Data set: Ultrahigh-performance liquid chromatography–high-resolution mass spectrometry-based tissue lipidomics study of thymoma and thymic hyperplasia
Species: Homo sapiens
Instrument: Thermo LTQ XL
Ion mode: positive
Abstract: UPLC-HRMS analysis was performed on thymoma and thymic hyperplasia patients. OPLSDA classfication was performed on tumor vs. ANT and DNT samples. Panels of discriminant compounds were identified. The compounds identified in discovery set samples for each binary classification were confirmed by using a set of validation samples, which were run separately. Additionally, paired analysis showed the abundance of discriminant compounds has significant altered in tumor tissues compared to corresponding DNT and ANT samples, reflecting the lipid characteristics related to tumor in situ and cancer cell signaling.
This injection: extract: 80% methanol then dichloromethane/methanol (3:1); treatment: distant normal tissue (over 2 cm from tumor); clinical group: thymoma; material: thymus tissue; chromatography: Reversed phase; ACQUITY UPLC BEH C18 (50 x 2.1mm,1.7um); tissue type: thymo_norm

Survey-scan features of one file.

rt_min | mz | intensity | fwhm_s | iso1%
14.02 | 691.505 | 4.6e3 | 10 | 45
14.02 | 761.226 | 4.0e3 | 12 | -
14.02 | 790.651 | 3.7e3 | 13 | -
14.02 | 844.603 | 3.5e3 | 21 | -
14.02 | 552.569 | 3.4e3 | 10 | -
14.03 | 634.611 | 1.5e4 | 10 | 39
14.03 | 643.524 | 1.0e4 | 12 | 46
14.03 | 374.361 | 4.6e3 | 101 | -
14.03 | 150.112 | 3.5e3 | 73 | -
14.03 | 260.222 | 2.9e3 | 17 | -
14.03 | 731.574 | 2.6e3 | 23 | -
14.05 | 1134.783 | 9.4e3 | 10 | 65
14.05 | 736.539 | 3.5e3 | 29 | -
14.05 | 1151.812 | 3.0e3 | 15 | -
14.07 | 174.127 | 3.2e3 | 22 | -
14.07 | 977.817 | 2.5e3 | 19 | -
14.09 | 730.571 | 6.8e3 | 18 | -
14.09 | 196.851 | 6.7e3 | 14 | -
14.09 | 488.392 | 6.1e3 | 34 | -
14.09 | 760.582 | 4.5e3 | 13 | 43
14.09 | 949.787 | 4.1e3 | 15 | -
14.09 | 770.698 | 3.2e3 | 9 | 68
14.09 | 827.669 | 2.5e3 | 13 | -
14.11 | 437.344 | 2.2e4 | 44 | 12
14.13 | 651.673 | 3.8e3 | 8 | -
14.13 | 158.117 | 3.2e3 | 24 | -
14.13 | 828.689 | 2.7e3 | 7 | -
14.14 | 430.407 | 1.9e4 | 47 | -
14.14 | 464.371 | 6.1e3 | 36 | -
14.14 | 1130.751 | 3.1e3 | 5 | -
14.14 | 368.424 | 2.5e3 | 35 | -
14.16 | 692.617 | 4.1e4 | 9 | 40
14.16 | 1108.769 | 3.4e4 | 9 | 54
14.16 | 516.424 | 2.2e4 | 47 | -
14.16 | 1125.796 | 7.9e3 | 9 | 57
14.16 | 976.813 | 3.7e3 | 18 | -
14.16 | 1153.826 | 3.1e3 | 11 | 78
14.16 | 801.652 | 2.9e3 | 8 | -
14.16 | 1132.727 | 2.8e3 | 7 | 75
14.16 | 849.698 | 2.6e3 | 8 | 72
14.16 | 907.258 | 2.5e3 | 45 | -
14.18 | 664.586 | 3.7e4 | 8 | 30
14.18 | 359.370 | 4.2e3 | 40 | -
14.18 | 198.727 | 4.1e3 | 29 | -
14.18 | 457.434 | 3.9e3 | 37 | -
14.20 | 760.225 | 3.3e3 | 8 | -
14.20 | 704.580 | 3.1e3 | 22 | -
14.20 | 794.903 | 2.7e3 | 26 | -
14.22 | 630.616 | 9.8e3 | 8 | 49
14.22 | 1146.322 | 2.8e3 | 7 | 98
14.22 | 1174.352 | 2.8e3 | 5 | -
14.24 | 640.575 | 8.8e3 | 7 | -
14.24 | 675.674 | 6.1e3 | 6 | 49
14.24 | 431.382 | 4.1e3 | 58 | -
14.24 | 706.571 | 3.4e3 | 10 | -
14.24 | 965.607 | 2.4e3 | 13 | -
14.25 | 716.638 | 3.2e4 | 9 | 40
14.25 | 688.606 | 8.5e3 | 10 | 43
14.25 | 825.659 | 5.9e3 | 5 | 75
14.25 | 951.631 | 4.9e3 | 14 | 91
14.27 | 883.645 | 3.3e4 | 7 | 43
14.27 | 814.644 | 8.9e3 | 5 | -
14.27 | 732.587 | 8.7e3 | 8 | 50
14.27 | 852.679 | 5.9e3 | 11 | 55
14.27 | 1017.624 | 4.5e3 | 16 | -
14.27 | 128.070 | 2.6e3 | 10 | -
14.29 | 835.662 | 2.2e4 | 8 | 46
14.29 | 972.730 | 1.6e4 | 7 | 54
14.29 | 203.423 | 6.0e3 | 9 | -
14.29 | 203.674 | 3.4e3 | 9 | -
14.29 | 810.679 | 3.2e3 | 12 | -
14.29 | 649.621 | 2.6e3 | 5 | -
14.29 | 151.061 | 2.5e3 | 24 | -
14.31 | 791.559 | 3.5e3 | 31 | -
14.31 | 922.287 | 2.7e3 | 17 | 82
14.32 | 816.644 | 5.6e4 | 10 | 43
14.32 | 787.614 | 1.1e4 | 7 | -
14.32 | 812.653 | 1.1e4 | 8 | 69
14.32 | 787.559 | 8.5e3 | 7 | 46
14.32 | 813.569 | 5.2e3 | 7 | -
14.32 | 787.458 | 4.0e3 | 8 | 123
14.32 | 836.684 | 3.0e3 | 15 | -
14.34 | 788.714 | 1.3e4 | 11 | -
14.34 | 892.674 | 3.1e3 | 9 | -
14.36 | 857.629 | 4.5e4 | 9 | 44
14.36 | 842.659 | 8.7e3 | 11 | 46
14.36 | 197.170 | 3.8e3 | 9 | -
14.37 | 632.633 | 5.9e4 | 7 | 32
14.37 | 839.697 | 3.3e4 | 9 | 41
14.37 | 809.647 | 3.0e4 | 8 | 43
14.37 | 946.716 | 2.3e4 | 8 | 66
14.37 | 639.638 | 1.7e4 | 8 | 44
14.37 | 799.644 | 1.0e4 | 8 | 98
14.37 | 196.920 | 8.1e3 | 10 | -
14.37 | 925.615 | 6.9e3 | 8 | 62
14.37 | 273.493 | 5.8e3 | 21 | -
14.37 | 628.597 | 5.4e3 | 9 | 62
14.37 | 825.621 | 3.3e3 | 7 | -
14.37 | 780.632 | 3.0e3 | 49 | -
14.37 | 576.569 | 3.0e3 | 6 | -
14.39 | 787.700 | 3.5e4 | 10 | 48
14.39 | 787.645 | 3.3e4 | 9 | -
14.39 | 788.631 | 1.4e4 | 8 | 24
14.39 | 196.852 | 9.1e3 | 22 | -
14.39 | 788.744 | 8.6e3 | 6 | -
14.39 | 991.608 | 7.1e3 | 8 | 51
14.39 | 198.729 | 5.7e3 | 13 | -
14.39 | 787.778 | 5.2e3 | 9 | 61
14.39 | 819.692 | 3.7e3 | 5 | -
14.39 | 787.991 | 3.0e3 | 7 | -
14.39 | 769.655 | 3.0e3 | 8 | -
14.39 | 965.636 | 2.8e3 | 6 | -
14.41 | 633.610 | 3.7e3 | 17 | -
14.41 | 146.165 | 2.7e3 | 36 | -
14.42 | 794.910 | 3.8e3 | 31 | -
14.42 | 659.625 | 2.7e3 | 22 | -
14.42 | 604.600 | 2.5e3 | 11 | -
14.42 | 236.113 | 2.4e3 | 6 | -
14.44 | 665.653 | 4.1e4 | 7 | 37
14.44 | 682.596 | 1.1e4 | 15 | 46
14.44 | 517.427 | 5.2e3 | 44 | -
14.44 | 655.567 | 2.7e3 | 20 | -
14.46 | 924.741 | 4.2e4 | 6 | 65
14.46 | 896.709 | 1.4e4 | 6 | 63
14.46 | 223.148 | 9.1e3 | 107 | -
14.46 | 609.627 | 8.5e3 | 7 | 29
14.46 | 573.489 | 5.9e3 | 25 | -
14.46 | 602.581 | 3.7e3 | 9 | -
14.46 | 240.268 | 3.6e3 | 12 | -
14.46 | 868.675 | 3.3e3 | 18 | -
14.46 | 682.484 | 2.6e3 | 20 | -
14.48 | 544.455 | 2.6e4 | 18 | 24
14.48 | 504.511 | 7.6e3 | 10 | 47
14.48 | 198.726 | 4.2e3 | 13 | -
14.48 | 160.133 | 3.4e3 | 13 | -
14.48 | 125.070 | 3.3e3 | 49 | -
14.48 | 425.361 | 2.6e3 | 43 | -
14.49 | 698.253 | 3.3e4 | 12 | 43
14.49 | 632.606 | 6.8e3 | 33 | -
14.49 | 196.849 | 6.6e3 | 5 | -
14.49 | 654.564 | 5.8e3 | 40 | -
14.49 | 628.584 | 3.3e3 | 17 | -
14.49 | 614.596 | 3.2e3 | 26 | -
14.49 | 338.341 | 2.9e3 | 74 | -
14.49 | 818.685 | 2.9e3 | 18 | -
14.49 | 778.653 | 2.6e3 | 13 | -
14.49 | 194.117 | 2.5e3 | 17 | -
14.51 | 494.563 | 7.8e3 | 37 | 37
14.51 | 523.598 | 7.2e3 | 26 | -
14.51 | 470.418 | 5.9e3 | 50 | -
14.51 | 686.553 | 4.4e3 | 42 | -
14.51 | 228.195 | 3.4e3 | 46 | -
14.51 | 972.784 | 2.8e3 | 24 | -
14.53 | 956.789 | 6.4e3 | 11 | 62
14.53 | 654.601 | 3.9e3 | 8 | -
14.53 | 663.451 | 3.5e3 | 25 | -
14.53 | 850.629 | 3.4e3 | 6 | -
14.53 | 781.673 | 3.1e3 | 21 | -
14.55 | 800.614 | 3.9e4 | 8 | 46
14.55 | 626.569 | 5.6e3 | 11 | -
14.55 | 748.583 | 3.9e3 | 7 | -
14.55 | 457.435 | 3.6e3 | 34 | -
14.55 | 674.641 | 2.8e3 | 6 | -
14.55 | 648.651 | 2.6e3 | 9 | -
14.55 | 618.023 | 2.6e3 | 12 | -
14.55 | 947.771 | 2.5e3 | 9 | -
14.55 | 406.915 | 2.4e3 | 8 | -
14.56 | 810.679 | 4.1e4 | 7 | 46
14.56 | 123.055 | 3.8e4 | 965 | -
14.56 | 680.580 | 2.6e4 | 6 | 30
14.56 | 718.595 | 1.1e4 | 30 | -
14.56 | 265.008 | 9.9e3 | 16 | -
14.56 | 134.986 | 9.4e3 | 118 | -
14.56 | 855.735 | 6.0e3 | 7 | 37
14.58 | 660.638 | 2.0e4 | 29 | -
14.58 | 760.642 | 6.8e3 | 9 | 58
14.58 | 658.622 | 6.2e3 | 19 | -
14.58 | 307.054 | 3.4e3 | 54 | -
14.58 | 928.758 | 2.6e3 | 18 | 76
14.60 | 734.627 | 2.9e4 | 7 | 33
14.60 | 522.595 | 1.9e4 | 21 | -
14.60 | 1122.784 | 8.1e3 | 7 | 89
14.60 | 706.595 | 7.6e3 | 7 | 55
14.60 | 824.612 | 6.6e3 | 7 | 66
14.60 | 638.652 | 4.8e3 | 14 | -
14.60 | 752.689 | 4.2e3 | 8 | -
14.60 | 777.777 | 3.6e3 | 13 | -
14.60 | 990.828 | 3.4e3 | 11 | -
14.60 | 634.621 | 2.9e3 | 16 | -
14.60 | 738.621 | 2.7e3 | 67 | -
14.60 | 682.360 | 2.6e3 | 30 | -
14.62 | 572.486 | 1.7e4 | 27 | -
14.62 | 829.720 | 7.0e3 | 5 | -
14.62 | 592.600 | 4.8e3 | 7 | -
14.62 | 650.644 | 4.3e3 | 18 | -
14.62 | 769.672 | 4.2e3 | 20 | -
14.62 | 806.683 | 4.1e3 | 16 | 62
14.62 | 725.674 | 3.6e3 | 4 | -
14.62 | 952.815 | 2.6e3 | 20 | -
14.62 | 966.795 | 2.5e3 | 5 | -
